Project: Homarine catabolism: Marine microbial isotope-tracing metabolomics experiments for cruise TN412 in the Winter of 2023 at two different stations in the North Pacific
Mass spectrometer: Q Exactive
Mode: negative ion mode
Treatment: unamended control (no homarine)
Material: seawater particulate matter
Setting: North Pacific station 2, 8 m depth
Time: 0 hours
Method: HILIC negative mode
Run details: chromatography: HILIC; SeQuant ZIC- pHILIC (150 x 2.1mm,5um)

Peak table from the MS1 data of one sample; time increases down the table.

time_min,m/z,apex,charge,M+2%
24.76,67.029,4.5e5,-,-
24.76,126.030,3.9e5,-,-
24.76,112.039,3.2e5,-,-
24.76,126.019,2.4e5,-,-
24.76,694.807,2.4e5,-,-
24.76,167.045,2.2e5,-,-
24.76,124.014,1.9e5,-,-
24.76,96.056,1.7e5,-,-
24.76,156.041,1.7e5,-,-
24.76,167.057,1.7e5,-,-
24.76,112.051,1.7e5,-,-
24.76,390.871,1.7e5,-,-
24.76,115.050,1.6e5,-,-
24.76,88.003,1.6e5,-,-
24.76,159.030,1.5e5,-,-
24.76,194.057,1.5e5,-,-
24.76,201.078,1.2e5,-,-
24.78,120.019,4.5e5,-,-
24.78,250.921,4.2e5,-,-
24.78,143.045,2.2e5,-,-
24.78,258.909,1.6e5,-,-
24.79,61.001,4.6e5,-,-
24.79,524.830,2.0e5,-,-
24.79,313.918,1.9e5,-,-
24.79,128.034,1.9e5,-,-
24.79,462.868,1.8e5,-,-
24.81,389.871,4.9e5,-,-
24.81,364.874,3.8e5,-,-
24.81,135.019,3.3e5,-,-
24.81,576.802,2.5e5,-,-
24.82,503.824,3.7e5,-,-
24.82,754.751,3.4e5,-,-
24.82,87.019,2.4e5,-,-
24.82,147.030,2.0e5,-,-
24.82,199.955,1.8e5,-,-
24.82,549.319,1.8e5,-,-
24.84,661.452,3.2e5,-,-
24.85,269.928,5.1e5,-,-
24.85,652.816,2.7e5,-,-
24.85,186.972,1.4e5,-,-
24.87,523.820,2.5e5,-,-
24.87,485.854,1.9e5,-,-
24.88,167.960,2.1e5,-,-
24.90,462.850,5.2e5,-,-
24.90,344.878,4.8e5,-,-
24.90,732.427,3.9e5,-,-
24.90,315.402,2.9e5,-,-
24.90,614.301,2.9e5,-,-
24.90,864.717,2.7e5,-,-
24.90,556.806,2.5e5,-,-
24.90,213.073,2.5e5,-,-
24.90,165.041,1.7e5,-,-
24.90,127.014,1.4e5,-,-
24.91,84.990,5.2e5,-,-
24.91,291.895,4.4e5,-,-
24.91,296.919,4.4e5,-,-
24.91,710.117,3.6e5,-,-
24.91,205.073,2.8e5,-,-
24.91,738.113,2.2e5,-,-
24.93,739.260,5.2e5,2,-
24.93,123.976,1.6e5,-,-
24.94,362.891,4.5e5,-,-
24.94,716.789,3.8e5,-,-
24.96,72.008,3.7e5,-,-
